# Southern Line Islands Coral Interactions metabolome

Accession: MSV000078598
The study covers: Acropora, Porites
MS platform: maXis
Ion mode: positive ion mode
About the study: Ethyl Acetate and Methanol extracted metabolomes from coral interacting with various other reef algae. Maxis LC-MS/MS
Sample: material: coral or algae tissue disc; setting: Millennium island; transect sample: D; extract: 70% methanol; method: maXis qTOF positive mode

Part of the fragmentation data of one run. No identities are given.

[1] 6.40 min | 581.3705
578.3845=59.5%
521.1494=75.7%
476.8462=63.6%
425.3039=63.6%
416.9106=67.6%
400.2038=68.9%
390.8896=71.6%
365.2239=68.9%
342.1688=67.6%
323.1987=66.2%
311.0385=75.7%
306.2167=59.5%
279.1169=71.6%
263.1289=66.2%
260.0642=66.2%
242.2813=100.0%
219.1208=58.1%
208.0997=59.5%
207.0616=63.6%
167.0696=67.6%
124.0866=63.6%
98.9828=60.8%

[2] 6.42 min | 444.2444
434.3440=27.1%
425.3647=26.5%
423.8145=27.1%
379.0372=28.2%
357.1690=100.0%
339.0239=28.2%
329.1905=26.5%
319.8932=30.6%
305.8053=26.5%
275.9466=25.9%
274.0718=27.1%
236.1471=28.2%
218.0405=25.9%
213.0932=26.5%
183.0527=25.9%
167.0976=26.5%
161.1289=76.5%
121.0632=28.8%
117.0910=34.7%
115.9651=38.8%
115.0888=63.5%
113.9634=26.5%

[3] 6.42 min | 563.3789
563.3774=67.0%
561.3685=48.0%
561.3046=100.0%
493.5042=52.0%
473.4656=52.0%
464.7792=42.0%
463.2914=51.0%
447.2958=55.0%
443.9369=47.0%
419.1806=55.0%
393.9249=44.0%
364.2311=51.0%
304.2515=47.0%
276.1714=46.0%
269.2266=42.0%
265.1728=54.0%
253.1422=47.0%
252.2057=46.0%
205.1268=44.0%
163.0649=46.0%
154.9861=42.0%
104.1057=43.0%

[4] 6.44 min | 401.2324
357.9599=73.0%
345.2192=87.3%
343.1367=84.1%
331.2697=98.4%
329.8946=68.2%
289.1402=71.4%
281.0580=69.8%
233.1923=71.4%
225.1627=85.7%
213.1684=88.8%
213.0028=69.8%
210.1887=79.3%
201.7709=80.9%
201.0027=73.0%
197.1889=73.0%
183.1117=76.2%
176.9907=77.8%
147.0818=74.6%
146.1026=100.0%
132.0886=68.2%
119.0840=85.7%
113.0536=66.6%

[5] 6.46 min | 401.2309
401.2285=100.0%
385.9658=37.5%
365.2458=36.7%
347.2194=35.8%
288.8664=35.0%
287.8524=36.7%
283.1643=35.0%
271.1698=69.2%
245.8738=39.2%
241.8857=45.0%
232.0814=38.3%
175.9913=39.2%
173.0936=33.3%
172.0895=35.8%
164.1034=36.7%
159.0738=34.2%
145.1046=42.5%
135.1093=39.2%
123.0708=35.0%
109.1060=41.7%
107.0863=87.5%
106.0672=35.8%

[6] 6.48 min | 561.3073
561.3040=100.0%
559.3064=15.0%
515.3235=10.5%
512.7812=11.2%
451.0864=10.5%
435.4897=15.5%
423.2002=12.6%
357.2115=11.4%
350.8712=13.6%
317.1971=10.7%
291.1545=11.7%
283.1210=10.9%
277.1838=11.2%
259.1275=11.2%
258.0521=11.4%
242.2915=10.7%
235.1206=11.4%
232.9040=11.4%
174.0220=12.1%
135.0539=11.2%
129.1070=11.2%
104.1063=11.7%

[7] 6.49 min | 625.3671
600.3217=18.5%
542.4724=16.7%
501.1209=17.4%
496.4225=20.3%
495.4296=26.0%
476.3241=21.0%
456.2286=18.2%
438.1854=16.4%
407.1573=26.3%
361.2782=17.4%
333.1333=31.7%
332.1317=100.0%
273.1171=21.7%
260.2147=16.4%
254.0943=17.1%
225.1422=18.5%
206.0904=18.5%
205.0841=17.8%
204.0849=65.1%
186.0729=17.4%
181.1217=21.7%
168.0676=19.6%

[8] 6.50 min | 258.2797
231.0247=31.1%
218.9527=35.5%
198.9288=28.9%
197.0831=27.4%
196.9379=31.1%
171.9775=33.3%
171.1068=35.5%
171.0157=34.8%
165.0194=40.7%
162.0880=30.4%
160.0571=32.6%
154.9317=31.9%
152.1081=34.8%
151.1180=38.5%
133.0881=37.8%
133.0636=100.0%
124.0843=40.0%
120.0515=32.6%
115.0689=28.1%
115.0540=28.1%
107.0082=37.0%
105.0675=37.0%

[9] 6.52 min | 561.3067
533.4016=41.5%
532.2301=45.3%
465.3461=39.6%
455.3449=47.2%
448.9121=41.5%
436.8824=39.6%
406.8764=49.0%
313.1655=43.4%
307.1518=42.5%
297.1194=47.2%
296.1581=41.5%
295.1075=41.5%
293.1740=100.0%
289.1508=41.5%
286.1264=41.5%
251.1228=47.2%
247.1863=50.9%
247.1662=41.5%
217.1188=43.4%
198.1183=39.6%
165.1609=38.7%
139.0663=42.5%

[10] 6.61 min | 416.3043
394.7400=59.5%
384.2250=81.1%
370.9482=56.7%
369.0836=60.8%
356.2011=56.7%
351.2561=68.9%
338.8818=60.8%
334.8838=75.7%
302.1451=62.2%
301.1288=100.0%
288.8909=75.7%
272.2271=56.7%
256.3003=68.9%
251.0318=78.4%
250.1496=59.5%
229.1126=62.2%
218.1821=68.9%
215.1557=66.2%
157.1198=71.6%
134.0683=72.9%
119.0861=60.8%
117.0869=67.6%

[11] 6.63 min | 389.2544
389.2494=100.0%
387.2083=38.6%
372.2367=34.2%
333.1606=44.7%
290.8423=43.8%
285.9784=37.7%
279.1632=34.2%
274.8865=40.4%
262.8672=43.0%
246.9518=37.7%
227.1207=43.0%
224.0476=33.3%
198.1212=36.8%
180.1401=39.5%
179.0971=34.2%
167.0360=41.2%
161.1316=34.2%
149.0219=59.7%
137.0248=36.0%
127.0730=49.1%
109.1020=43.8%
95.0872=38.6%

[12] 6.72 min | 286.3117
269.9199=39.6%
244.9386=60.4%
243.0701=44.1%
234.9439=42.3%
229.9703=40.6%
217.0428=41.4%
198.1185=48.7%
198.0261=41.4%
188.0687=44.1%
187.9868=39.6%
187.1500=49.6%
181.1005=41.4%
173.1359=41.4%
157.0174=37.8%
150.1240=37.8%
135.1188=39.6%
123.0798=37.8%
122.0971=37.8%
113.0560=37.8%
113.0349=56.7%
110.9727=42.3%
106.0690=100.0%

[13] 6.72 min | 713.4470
713.4445=100.0%
709.4882=17.3%
689.3026=14.4%
668.8779=15.9%
594.8828=17.7%
490.3091=16.2%
469.2921=17.0%
453.4023=17.0%
435.4280=17.7%
420.1926=15.5%
394.2140=15.2%
383.1876=15.5%
379.1153=14.4%
363.1310=19.9%
361.9562=17.0%
319.1680=15.9%
315.1131=15.2%
292.1543=14.4%
272.1185=19.9%
246.0894=16.2%
221.0696=18.4%
179.9880=14.1%

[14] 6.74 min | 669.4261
669.4186=100.0%
526.8392=16.8%
510.8226=15.6%
484.8412=18.9%
466.7510=16.0%
446.0280=21.0%
419.1360=18.1%
409.3169=19.8%
401.2232=18.1%
375.3304=21.4%
371.2081=26.5%
368.1772=18.5%
350.1893=18.5%
328.3389=18.1%
307.1469=16.8%
278.1331=15.1%
270.3186=21.9%
257.1448=16.8%
239.0741=15.1%
226.0540=21.0%
184.9724=18.5%
179.0704=18.5%

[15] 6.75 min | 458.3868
458.3806=100.0%
449.8487=13.5%
401.2123=13.0%
392.3307=14.3%
380.8802=13.2%
367.9633=14.6%
349.1786=14.3%
331.1551=11.6%
310.8907=11.8%
310.0525=12.1%
305.2349=11.6%
282.9235=13.8%
281.2020=12.7%
278.8406=11.0%
256.2887=13.5%
244.0856=13.5%
223.0446=11.3%
200.0786=11.6%
186.0758=11.8%
181.0547=13.5%
116.0681=12.7%
97.1006=17.6%

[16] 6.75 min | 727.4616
727.4684=100.0%
670.7314=32.4%
578.7977=36.0%
523.1635=33.3%
515.2993=33.3%
480.1588=33.3%
419.2338=41.4%
419.1808=32.4%
401.2072=33.3%
381.2260=31.5%
375.1568=31.5%
371.2196=32.4%
337.3221=31.5%
333.1536=32.4%
328.2019=37.8%
322.1685=44.1%
315.1656=36.9%
309.1664=32.4%
301.1385=36.0%
287.0833=46.9%
216.9281=45.9%
163.1079=47.8%

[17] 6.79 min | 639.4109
639.4089=100.0%
636.3982=11.4%
598.0615=11.2%
545.0347=13.9%
500.1593=12.7%
469.1452=11.2%
460.8575=10.2%
411.9912=10.2%
398.8548=10.2%
397.8816=10.2%
391.3578=11.7%
372.1552=11.4%
363.3015=12.2%
357.1516=11.7%
325.2340=12.4%
319.1736=12.7%
307.1611=11.9%
293.1733=10.2%
290.9340=10.2%
203.1620=10.2%
193.9911=12.7%
123.0467=10.9%

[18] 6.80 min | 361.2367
361.2374=100.0%
353.9840=35.3%
321.1835=36.3%
309.1736=37.3%
301.1318=49.0%
301.0351=45.1%
289.2763=47.1%
268.8710=46.1%
267.1408=45.1%
259.1180=40.2%
256.8865=52.0%
248.2045=39.2%
244.2132=44.1%
242.9179=46.1%
217.1951=42.2%
209.8950=37.3%
182.9963=39.2%
162.9685=35.3%
147.0838=35.3%
132.0912=38.2%
123.0732=35.3%
105.0715=36.3%

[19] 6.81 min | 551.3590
551.3535=100.0%
549.2622=11.2%
548.3613=15.2%
505.2781=11.7%
470.8325=11.7%
441.5002=14.6%
417.6545=15.7%
401.2635=11.2%
369.9173=12.5%
354.1638=17.6%
329.1729=10.9%
325.1767=16.5%
300.3001=10.9%
298.2549=12.8%
276.9165=11.2%
266.1854=13.0%
261.1855=13.8%
256.3000=18.6%
251.1671=12.0%
235.1341=12.0%
207.1016=12.2%
161.1291=14.6%

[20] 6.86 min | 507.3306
507.3264=100.0%
505.3225=5.6%
505.1657=4.0%
504.4234=4.1%
421.2126=5.9%
381.2065=4.2%
354.0661=4.0%
348.2923=5.5%
318.2046=4.7%
312.8942=4.4%
298.9561=4.0%
276.2013=4.0%
272.2363=5.4%
269.2038=4.0%
263.1543=4.1%
218.0758=4.4%
204.0536=4.0%
200.0985=4.0%
199.1140=4.3%
181.1270=4.6%
162.0930=4.7%
134.0542=4.2%

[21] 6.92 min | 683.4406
667.3049=71.4%
665.0805=67.1%
603.0430=61.4%
484.2030=62.8%
472.8265=61.4%
443.1295=75.7%
420.1770=100.0%
406.9137=62.8%
403.1444=58.5%
402.2257=67.1%
391.2524=61.4%
363.2037=70.0%
339.1790=64.3%
335.2645=62.8%
294.3293=64.3%
289.1382=61.4%
280.8392=60.0%
271.3152=68.6%
253.1494=58.5%
236.1418=72.9%
140.1414=77.1%
135.0520=70.0%

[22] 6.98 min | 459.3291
459.3261=100.0%
434.1788=23.0%
372.9862=19.7%
341.2012=22.1%
328.2384=20.2%
325.0297=18.3%
318.1980=17.8%
303.8460=17.8%
303.1906=20.2%
297.1732=18.3%
293.0122=19.3%
269.1389=21.6%
239.0898=25.3%
218.0703=17.4%
216.1318=19.7%
189.1539=17.8%
188.1397=18.3%
156.9750=19.7%
150.0777=26.3%
140.9623=20.7%
127.0360=23.0%
123.0887=30.5%

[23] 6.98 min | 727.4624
633.3754=42.8%
622.2743=38.8%
620.0272=38.8%
572.7999=41.8%
570.4396=39.8%
569.2470=42.8%
540.7917=42.8%
540.2410=38.8%
499.2520=43.9%
457.2714=44.9%
455.1437=38.8%
429.1092=42.8%
421.1887=40.8%
419.1844=100.0%
417.3049=42.8%
413.0224=58.1%
397.1675=40.8%
390.1384=40.8%
323.2273=41.8%
309.1878=53.0%
298.1862=39.8%
270.3142=43.9%

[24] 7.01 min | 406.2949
404.2078=78.8%
387.2546=84.6%
383.1607=78.8%
365.9130=84.6%
359.1825=84.6%
345.2318=86.5%
343.2044=76.9%
320.2105=78.8%
309.2091=100.0%
301.0529=76.9%
297.0534=76.9%
294.1993=78.8%
293.0840=98.1%
251.0949=96.2%
249.0868=80.8%
246.2208=76.9%
210.1867=78.8%
181.0793=76.9%
173.0287=80.8%
134.0937=76.9%
130.0657=90.4%
95.0505=84.6%

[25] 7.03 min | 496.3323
496.3305=100.0%
494.5723=35.1%
493.3564=35.1%
427.3513=42.0%
415.9489=35.1%
408.2157=39.7%
376.9065=40.5%
365.9591=38.9%
328.1558=36.6%
307.1515=34.4%
301.7028=35.1%
290.2020=42.0%
281.1662=35.1%
276.0832=36.6%
242.2924=34.4%
239.1241=35.9%
221.1767=38.2%
209.0803=45.0%
207.0763=34.4%
171.0995=35.1%
155.1082=35.1%
113.0563=33.6%

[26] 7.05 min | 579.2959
577.2914=2.7%
504.3076=2.7%
448.4738=2.6%
408.2266=2.6%
399.2644=2.7%
350.2045=3.2%
303.1416=3.5%
302.1405=11.1%
301.1403=100.0%
301.0995=3.5%
299.2077=2.8%
298.3347=2.8%
293.1722=3.0%
288.9177=2.9%
285.9986=2.6%
279.1599=2.9%
270.3151=11.9%
265.1003=2.9%
257.0812=2.7%
245.0742=9.4%
184.0857=3.0%
154.0560=3.5%

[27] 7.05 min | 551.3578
551.3575=100.0%
539.6672=6.4%
489.3528=5.6%
423.2169=5.8%
400.8409=5.5%
336.1389=7.2%
305.0196=6.2%
301.1364=5.2%
288.9210=5.5%
287.1610=5.5%
286.0963=7.3%
282.1442=5.9%
281.1688=5.3%
272.3264=9.0%
271.3185=18.5%
270.7845=5.2%
270.3132=97.9%
269.1747=6.2%
244.2350=6.3%
242.1864=5.6%
157.0871=6.2%
123.8450=5.6%

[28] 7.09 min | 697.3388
647.3608=24.9%
627.8712=29.3%
597.3600=25.4%
556.8864=26.0%
548.9349=27.1%
420.1882=69.6%
419.1796=100.0%
392.2950=33.7%
390.3224=24.3%
388.2411=29.8%
373.2354=24.9%
363.2100=24.3%
342.2675=25.4%
301.1334=56.3%
301.0567=27.6%
270.3348=27.1%
270.3124=72.4%
228.1865=28.7%
208.1050=24.3%
181.1323=27.6%
151.1644=28.7%
149.1377=29.8%

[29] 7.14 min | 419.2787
419.2757=100.0%
417.2675=5.3%
417.2389=4.1%
417.2031=3.5%
402.1017=4.3%
375.2657=4.2%
339.0395=3.7%
334.1707=5.9%
333.1650=5.8%
332.8706=3.7%
327.2262=3.8%
293.1356=13.2%
257.1136=4.1%
238.0417=4.1%
199.0921=4.0%
173.0418=3.8%
155.0783=4.2%
142.0576=8.1%
140.1436=5.9%
127.0365=4.4%
120.1019=3.5%
103.1121=4.4%

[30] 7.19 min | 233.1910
227.0635=31.6%
217.1562=100.0%
216.9661=35.3%
210.0736=37.5%
203.1362=30.2%
193.1131=43.4%
192.9804=30.2%
189.1590=27.9%
189.1262=30.9%
184.1260=27.9%
175.1138=28.7%
166.9741=28.7%
147.0812=30.2%
134.1002=28.7%
134.0657=29.4%
124.0044=32.3%
119.0482=30.9%
118.0729=35.3%
115.0560=27.9%
112.9902=30.2%
106.0652=35.3%
91.0399=34.6%

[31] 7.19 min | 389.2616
348.1288=76.3%
345.2392=81.8%
333.0839=72.7%
322.3506=74.5%
312.3275=98.2%
308.2466=72.7%
289.2489=89.0%
289.0627=78.1%
274.9324=92.7%
270.2792=69.1%
268.9066=74.5%
266.8219=100.0%
266.0844=80.0%
249.1521=67.3%
233.1835=81.8%
229.0710=70.9%
221.0752=70.9%
156.8900=76.3%
149.0339=87.2%
137.0946=90.9%
132.0774=94.5%
127.0258=76.3%

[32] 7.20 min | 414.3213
379.4049=36.0%
373.1931=35.1%
357.2264=45.9%
350.3233=51.4%
342.8680=43.2%
322.3389=37.8%
310.1224=38.7%
304.3070=36.9%
269.1352=45.0%
250.1899=45.9%
247.2081=35.1%
245.1875=36.9%
214.9188=73.9%
195.0875=42.3%
191.1956=39.6%
172.0244=52.2%
158.9258=36.9%
154.9366=43.2%
149.0939=43.2%
144.0627=36.9%
111.0774=100.0%
109.1019=50.4%

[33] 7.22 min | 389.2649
387.2561=66.1%
387.2143=84.7%
321.1260=69.5%
253.9375=91.5%
247.1078=67.8%
243.8802=91.5%
240.1954=86.4%
220.8828=67.8%
207.1385=69.5%
205.1210=100.0%
189.0851=69.5%
183.0607=66.1%
181.1617=76.3%
167.0461=72.9%
165.0912=83.0%
163.0089=79.7%
150.0895=81.3%
150.0261=69.5%
149.0224=89.8%
122.0374=69.5%
119.0829=78.0%
107.0472=67.8%

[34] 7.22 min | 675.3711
672.4692=15.2%
671.4322=18.5%
598.3965=17.4%
575.4120=14.8%
538.6589=21.9%
393.3148=17.4%
375.2529=17.0%
351.1731=16.7%
350.2764=16.3%
350.1777=30.4%
349.1739=100.0%
348.9276=14.8%
347.1416=18.9%
333.2037=15.2%
331.2293=18.5%
319.1744=16.3%
291.2325=21.5%
187.1115=16.3%
175.1264=17.0%
159.0939=14.8%
147.1126=19.3%
124.0465=18.2%

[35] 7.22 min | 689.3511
554.7418=39.0%
485.3362=44.8%
474.1153=40.9%
471.3630=42.8%
420.2692=40.0%
393.1390=40.9%
391.2785=39.0%
375.2402=100.0%
366.1518=45.7%
365.1440=70.5%
363.1543=94.3%
361.1644=39.0%
350.1809=39.0%
333.2037=40.0%
325.1645=40.0%
323.1479=46.7%
312.7954=42.8%
289.9431=40.9%
272.1343=40.9%
227.9611=40.0%
185.1266=40.9%
141.0896=40.9%

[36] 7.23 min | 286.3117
284.3329=95.9%
261.9291=34.2%
261.8615=35.0%
241.0387=30.9%
240.1835=35.8%
221.1317=43.9%
217.0808=28.5%
191.1078=32.5%
180.9317=40.6%
173.0337=34.2%
159.0759=38.2%
150.1069=32.5%
147.1176=34.2%
145.0105=32.5%
135.0424=32.5%
132.9987=40.6%
125.0707=52.8%
120.0821=30.9%
119.0874=31.7%
117.0394=42.3%
106.0628=100.0%
105.0695=35.8%

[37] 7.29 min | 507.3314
507.3271=100.0%
505.3872=14.0%
505.3310=28.0%
505.2833=14.0%
504.9075=15.4%
480.9409=14.3%
449.3475=14.0%
437.2745=14.7%
417.3593=14.0%
343.1602=14.0%
324.8973=18.9%
319.2607=19.9%
311.9345=18.2%
307.2558=15.7%
268.9727=15.7%
265.1023=15.7%
238.9269=15.7%
231.0917=14.3%
223.0957=14.3%
203.1056=19.2%
123.1154=15.4%
104.0683=14.7%

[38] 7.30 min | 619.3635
585.8450=21.3%
577.0670=19.3%
493.1961=19.7%
483.3024=19.7%
450.8212=18.4%
444.0975=19.3%
421.0502=20.1%
391.2561=20.1%
386.8670=22.9%
367.1591=18.8%
350.1870=22.1%
349.1730=100.0%
309.1322=19.3%
306.1752=21.7%
293.2340=17.6%
293.1728=45.1%
293.1352=39.7%
244.8548=22.5%
235.1364=21.3%
179.1054=18.8%
149.0628=22.9%
143.0832=21.7%

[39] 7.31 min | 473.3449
473.3462=100.0%
419.2426=17.0%
413.3380=30.9%
387.3209=16.0%
363.1500=16.0%
361.2750=14.9%
347.2647=17.7%
337.2056=16.7%
328.7146=18.4%
313.1694=14.5%
302.1864=17.7%
300.1830=15.6%
270.0573=17.4%
270.0278=18.4%
254.9159=21.6%
248.1169=14.5%
247.1209=25.5%
232.9226=14.9%
155.0632=15.6%
144.1108=20.9%
119.0810=14.5%
105.0716=14.9%

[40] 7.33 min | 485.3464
485.3438=100.0%
483.3215=11.5%
465.3289=10.9%
400.2312=11.7%
392.1928=10.9%
384.1970=13.2%
381.7159=11.5%
350.8043=12.7%
347.1938=11.5%
334.2549=14.2%
320.8625=12.7%
291.1003=10.4%
286.2241=12.5%
278.0967=10.4%
272.2397=12.5%
270.0046=11.2%
233.1199=10.9%
201.1329=15.3%
196.1287=12.0%
157.0971=10.4%
141.0874=10.4%
115.0561=13.2%

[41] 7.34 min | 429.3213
429.3182=100.0%
415.2862=15.0%
411.4378=20.0%
410.4349=22.1%
405.2080=12.6%
392.4196=17.9%
373.2357=13.5%
371.1737=12.1%
343.2185=14.1%
336.3834=17.4%
331.1980=12.9%
298.3131=14.7%
297.1317=11.8%
286.9755=13.2%
266.1491=12.1%
238.0566=12.4%
232.9285=12.6%
179.1077=12.4%
149.1354=12.4%
129.1025=14.4%
126.0631=12.9%
123.1151=14.4%

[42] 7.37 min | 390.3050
373.2395=60.0%
373.1895=56.0%
348.2850=53.3%
309.0370=58.7%
282.3112=54.7%
279.0767=70.7%
276.1893=69.3%
275.1768=61.3%
275.1273=53.3%
263.1705=49.3%
241.0817=66.7%
231.0973=65.4%
226.9437=53.3%
223.0685=50.7%
200.1743=65.4%
197.0188=58.7%
173.0807=52.0%
163.0065=57.4%
149.1256=50.7%
139.0381=54.7%
119.0148=100.0%
107.0865=54.7%

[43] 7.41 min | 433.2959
433.2964=100.0%
431.3095=28.5%
431.2625=64.6%
416.2761=29.9%
375.1913=31.2%
364.2501=30.6%
347.2843=27.1%
331.2194=36.8%
323.0335=31.9%
319.2207=27.8%
318.3572=34.7%
309.1803=35.4%
292.0755=33.3%
252.8319=37.5%
219.0939=28.5%
214.1608=35.4%
211.1712=31.9%
193.0827=34.0%
191.1048=31.2%
187.0652=29.2%
184.0612=27.1%
123.0424=31.9%

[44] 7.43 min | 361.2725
359.2648=100.0%
358.8612=39.1%
309.1805=42.4%
307.1331=43.5%
283.1245=52.2%
266.9099=42.4%
250.0831=43.5%
249.1271=41.3%
239.0772=65.2%
231.0852=51.1%
216.0789=43.5%
211.1483=37.0%
173.1279=44.6%
166.1318=56.5%
161.9537=60.9%
158.1065=45.7%
149.0600=51.1%
147.0427=65.2%
137.1320=43.5%
133.0629=46.7%
123.1032=57.6%
106.0325=50.0%

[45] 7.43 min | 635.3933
633.4226=9.8%
473.2018=9.3%
465.2603=11.3%
460.8873=8.5%
405.2040=10.0%
362.3157=8.5%
358.2582=8.9%
356.2230=9.1%
351.1846=8.9%
349.1760=100.0%
320.2210=8.1%
311.2501=14.6%
311.1540=8.7%
309.2022=41.8%
298.3372=9.6%
296.2917=8.9%
251.1386=8.5%
226.9537=8.3%
194.1103=9.5%
193.1160=8.5%
175.1476=9.1%
115.0753=9.3%

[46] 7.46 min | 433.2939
433.2905=87.4%
431.2744=100.0%
431.2463=42.3%
431.1846=38.7%
386.7600=34.2%
336.1968=37.8%
334.1999=40.6%
329.2409=36.9%
319.1762=55.9%
309.2012=36.0%
305.2068=43.2%
293.1683=37.8%
293.1427=43.2%
275.1139=35.1%
240.8776=37.8%
232.0845=44.1%
199.1195=43.2%
155.0455=36.0%
149.0553=45.0%
133.0604=36.0%
123.1150=36.9%
107.0102=37.8%

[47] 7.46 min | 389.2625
387.2377=75.4%
373.2468=68.4%
285.1607=87.7%
276.1870=82.4%
275.1535=66.7%
262.1756=100.0%
259.1465=75.4%
254.2453=71.9%
235.1296=78.9%
230.2355=71.9%
206.1485=77.2%
193.2320=84.2%
164.1009=89.5%
135.1116=68.4%
123.0377=71.9%
121.0960=82.4%
120.0470=78.9%
118.0707=78.9%
117.0694=75.4%
105.0713=96.5%
94.0747=71.9%
47.0675=77.2%

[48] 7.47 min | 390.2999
390.3011=56.2%
387.2612=53.6%
371.9828=47.3%
346.2817=40.2%
345.0420=49.1%
325.0577=42.0%
279.2326=41.1%
277.1909=47.3%
276.1916=100.0%
273.1531=42.8%
262.1756=80.4%
251.0786=46.4%
247.1860=48.2%
240.9023=43.8%
216.8927=46.4%
178.1180=44.7%
165.0661=48.2%
151.1007=47.3%
149.0232=42.8%
132.0796=40.2%
119.0828=39.3%
112.9986=42.8%

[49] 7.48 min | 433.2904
433.2875=100.0%
431.2323=38.7%
387.2220=33.6%
372.2899=32.8%
363.1681=31.4%
357.1209=32.1%
347.1823=32.1%
339.1850=36.5%
331.2229=32.1%
307.1153=32.1%
305.2137=30.7%
281.0049=37.2%
263.1735=29.9%
245.0907=32.1%
237.1144=36.5%
202.9092=32.1%
179.1101=40.1%
167.1130=42.3%
165.1684=33.6%
143.0729=29.9%
134.1002=32.1%
123.1194=28.5%

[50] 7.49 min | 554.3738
554.3726=100.0%
552.3582=42.8%
551.8484=24.4%
524.3519=37.8%
495.7748=22.2%
493.1503=22.2%
454.6651=25.0%
443.2157=22.8%
427.3124=22.2%
418.2885=24.4%
395.1819=25.6%
361.3006=23.9%
349.1841=24.4%
347.2305=21.7%
261.1046=25.6%
237.0685=27.2%
190.0908=24.4%
184.0827=32.2%
175.0868=21.1%
173.0203=22.8%
140.0843=24.4%
113.1468=25.0%

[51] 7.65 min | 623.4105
623.4034=100.0%
621.4120=45.1%
610.0353=25.5%
549.3264=23.9%
545.1685=25.0%
497.3270=34.2%
436.8652=23.9%
355.2164=24.5%
324.1611=24.5%
317.2039=23.4%
307.1257=27.2%
306.1742=26.1%
279.1561=24.5%
271.1272=24.5%
266.2465=28.8%
253.1071=47.3%
237.1103=28.8%
163.1537=24.5%
155.1248=26.6%
135.1093=26.1%
124.0442=24.5%
104.0679=25.0%

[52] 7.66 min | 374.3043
374.3065=100.0%
359.2620=49.3%
341.1834=47.9%
326.1975=64.8%
319.1970=52.1%
313.1875=54.9%
305.1906=46.5%
289.1788=56.3%
285.0979=52.1%
277.1855=62.0%
275.1546=54.9%
224.0065=47.9%
219.1359=60.5%
208.2063=81.7%
205.1076=64.8%
203.1097=71.8%
200.9134=46.5%
187.0605=70.4%
179.1396=54.9%
176.0871=74.7%
125.0598=53.5%
95.0874=85.9%

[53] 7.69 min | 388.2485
363.1929=45.0%
342.1847=40.8%
341.1747=100.0%
339.1685=40.0%
325.9213=40.0%
304.0968=37.5%
293.8758=35.8%
287.2532=40.0%
284.2991=36.7%
277.1277=40.8%
233.0844=37.5%
217.0581=48.3%
194.1222=39.2%
193.2081=40.8%
191.0618=40.0%
187.0580=45.8%
178.9886=37.5%
175.1457=39.2%
152.0621=38.3%
145.1045=35.8%
135.0568=42.5%
98.9831=50.0%

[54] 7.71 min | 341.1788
339.3942=54.6%
242.0654=54.6%
235.1024=60.2%
231.0700=52.3%
225.0854=55.7%
224.9869=62.5%
223.0684=50.0%
211.0706=50.0%
205.0524=76.2%
194.0575=59.1%
192.0912=58.0%
185.1267=55.7%
171.0911=51.1%
153.0226=100.0%
135.0793=94.3%
134.9752=51.1%
128.9984=60.2%
123.0797=56.8%
122.1057=64.8%
119.0808=50.0%
111.9834=55.7%
109.0992=50.0%

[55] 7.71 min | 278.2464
276.1483=34.6%
270.9702=30.8%
243.9487=25.6%
241.0662=24.1%
238.0380=18.8%
226.0326=26.3%
220.1676=31.6%
210.1429=23.3%
201.0425=45.9%
169.0121=30.1%
162.1284=20.3%
149.0204=100.0%
143.0302=39.8%
139.0169=37.6%
127.0034=25.6%
125.0884=31.6%
123.1128=33.8%
119.0851=29.3%
110.0415=36.1%
101.9148=31.6%
97.0594=21.8%
96.9379=35.3%

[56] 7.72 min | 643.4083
641.2883=32.1%
577.9312=26.4%
513.0156=25.8%
413.2645=27.7%
397.0281=28.9%
352.1512=28.3%
341.1768=100.0%
340.9046=28.3%
337.2050=27.1%
335.1577=45.3%
331.2195=26.4%
305.2036=27.7%
295.8875=35.8%
291.2394=30.8%
271.1176=28.3%
265.1113=30.2%
262.1898=28.9%
262.1685=30.2%
250.1774=25.8%
210.1862=27.1%
159.0488=33.3%
157.1045=36.5%

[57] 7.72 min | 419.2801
419.2792=100.0%
417.2906=50.2%
417.2749=22.4%
404.3108=21.9%
403.2629=22.4%
401.2909=26.9%
389.2145=24.7%
351.1732=20.5%
331.2884=23.3%
309.1126=33.8%
304.2099=20.5%
303.1416=20.1%
221.1551=19.6%
205.0841=27.4%
191.0691=22.4%
185.0427=21.0%
180.9583=19.6%
177.1525=20.1%
171.0547=25.1%
167.0797=19.6%
149.0235=20.1%
139.0123=25.1%

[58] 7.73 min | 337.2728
319.2099=35.3%
279.1296=31.6%
270.1940=31.6%
269.1057=40.6%
259.1305=34.6%
258.8976=38.4%
253.1895=41.4%
245.1780=33.8%
228.0362=42.8%
224.1275=100.0%
216.8576=36.8%
209.1658=34.6%
199.1420=34.6%
195.1017=36.1%
183.0634=43.6%
175.0394=33.8%
135.0515=30.8%
133.1040=35.3%
123.0288=39.8%
119.0742=34.6%
114.0909=33.8%
105.0672=36.1%

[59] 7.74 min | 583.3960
493.8047=53.8%
379.0060=54.9%
329.0964=51.6%
325.2666=100.0%
325.2033=51.6%
325.1654=46.2%
293.2126=48.4%
291.2867=51.6%
250.2433=50.6%
249.1802=57.0%
237.1421=49.5%
235.1357=46.2%
204.1530=50.6%
203.1106=54.9%
193.1407=47.3%
186.1207=60.2%
185.1320=61.3%
171.1014=47.3%
153.0889=46.2%
151.1472=47.3%
147.0763=50.6%
124.0797=52.7%

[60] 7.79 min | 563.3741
563.3691=100.0%
561.3385=49.5%
560.4323=67.7%
560.2942=47.3%
526.2471=46.2%
468.2544=46.2%
463.3488=52.7%
420.8219=48.4%
407.7050=64.5%
353.1690=50.5%
340.3971=47.3%
330.0842=57.0%
319.1330=51.6%
311.1900=48.4%
309.2191=55.9%
269.2080=55.9%
263.1261=49.5%
240.1100=49.5%
233.1539=48.4%
206.1465=53.8%
205.0933=52.7%
172.0694=45.2%

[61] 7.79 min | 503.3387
503.3359=60.4%
501.3552=100.0%
481.1945=47.9%
446.1135=52.1%
432.9695=47.9%
429.3079=45.8%
348.7431=53.1%
336.2493=61.5%
331.1772=51.0%
325.2887=47.9%
324.9370=49.0%
321.0773=52.1%
303.9541=57.3%
257.0978=50.0%
250.1153=47.9%
244.9048=45.8%
234.1488=45.8%
193.0834=46.9%
164.9222=54.2%
145.0995=45.8%
139.0362=49.0%
123.0426=51.0%

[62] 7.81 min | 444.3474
441.2661=69.5%
411.2202=66.1%
403.0836=89.8%
377.2848=72.9%
371.0973=74.6%
341.0099=76.3%
333.2770=94.9%
327.8346=66.1%
327.1934=76.3%
290.1030=69.5%
277.1816=66.1%
277.1385=83.1%
271.0950=96.6%
265.0663=83.1%
263.0255=74.6%
260.1637=67.8%
241.1252=74.6%
209.1345=66.1%
191.0666=100.0%
176.9012=66.1%
173.1018=66.1%
142.0443=89.8%

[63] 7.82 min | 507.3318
507.3253=43.8%
505.3974=30.3%
505.3253=100.0%
419.3144=24.0%
395.3172=43.8%
388.7086=23.6%
383.2811=21.6%
368.9189=23.1%
366.2591=26.4%
323.1843=22.1%
309.1913=21.6%
292.8350=21.6%
291.1209=23.1%
290.2420=21.6%
289.2189=25.5%
277.2148=22.1%
239.2652=27.4%
133.0699=22.6%
125.0596=25.0%
123.0379=26.4%
121.9212=22.1%
116.1154=25.5%
